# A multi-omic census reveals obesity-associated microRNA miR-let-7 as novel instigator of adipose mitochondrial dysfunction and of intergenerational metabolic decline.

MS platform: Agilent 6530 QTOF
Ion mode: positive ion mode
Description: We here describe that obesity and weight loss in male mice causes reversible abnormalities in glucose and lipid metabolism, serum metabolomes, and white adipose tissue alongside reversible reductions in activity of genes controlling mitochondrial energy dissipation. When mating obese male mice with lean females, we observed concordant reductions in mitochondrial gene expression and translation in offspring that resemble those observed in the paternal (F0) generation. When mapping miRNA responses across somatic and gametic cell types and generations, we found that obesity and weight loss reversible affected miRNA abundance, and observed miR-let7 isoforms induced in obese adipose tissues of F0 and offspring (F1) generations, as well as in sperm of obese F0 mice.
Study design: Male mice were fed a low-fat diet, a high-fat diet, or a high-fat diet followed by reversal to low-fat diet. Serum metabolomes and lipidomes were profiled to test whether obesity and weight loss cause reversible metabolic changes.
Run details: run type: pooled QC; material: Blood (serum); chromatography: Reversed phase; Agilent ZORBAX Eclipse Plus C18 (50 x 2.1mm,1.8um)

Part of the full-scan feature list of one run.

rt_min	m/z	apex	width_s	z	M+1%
4.23	879.440	2.4e3	2	1	45
4.23	424.672	2.1e3	1	2	27
4.23	548.585	2.0e3	2	-	-
4.23	416.926	1.7e3	2	-	-
4.23	810.902	1.3e3	2	-	-
4.23	555.242	9.2e2	2	-	-
4.23	565.228	8.9e2	2	-	-
4.24	498.255	3.6e3	2	1	31
4.24	555.572	2.4e3	2	3	91
4.24	847.338	7.6e2	3	-	-
4.25	192.104	2.4e3	1	-	-
4.25	196.096	1.5e3	3	-	-
4.25	825.260	1.0e3	3	-	-
4.25	417.182	9.0e2	3	-	-
4.25	421.169	7.6e2	2	-	-
4.25	156.102	3.0e3	2	-	-
4.25	174.114	2.2e3	2	-	-
4.25	621.229	1.6e3	2	-	-
4.25	599.125	1.6e3	3	-	-
4.25	529.170	1.1e3	2	-	-
4.25	997.203	9.8e2	2	3	152
4.26	547.309	4.2e3	2	-	-
4.26	823.753	3.1e3	3	2	94
4.26	748.399	2.7e3	3	2	71
4.26	598.919	1.8e3	3	-	-
4.26	718.322	1.7e3	3	-	-
4.26	748.148	1.7e3	3	2	132
4.26	656.320	1.3e3	3	1	33
4.26	549.173	1.2e3	3	-	-
4.26	812.775	9.4e2	3	-	-
4.26	599.608	8.8e2	3	-	-
4.26	762.300	7.0e2	4	-	-
4.26	837.731	1.5e3	3	-	-
4.26	740.362	1.4e3	2	1	51
4.26	569.284	1.4e3	3	-	-
4.26	486.580	1.3e3	2	3	75
4.26	103.040	1.3e3	3	-	-
4.26	599.320	1.1e3	2	-	-
4.26	473.273	1.0e3	2	-	-
4.26	161.098	9.0e2	2	-	-
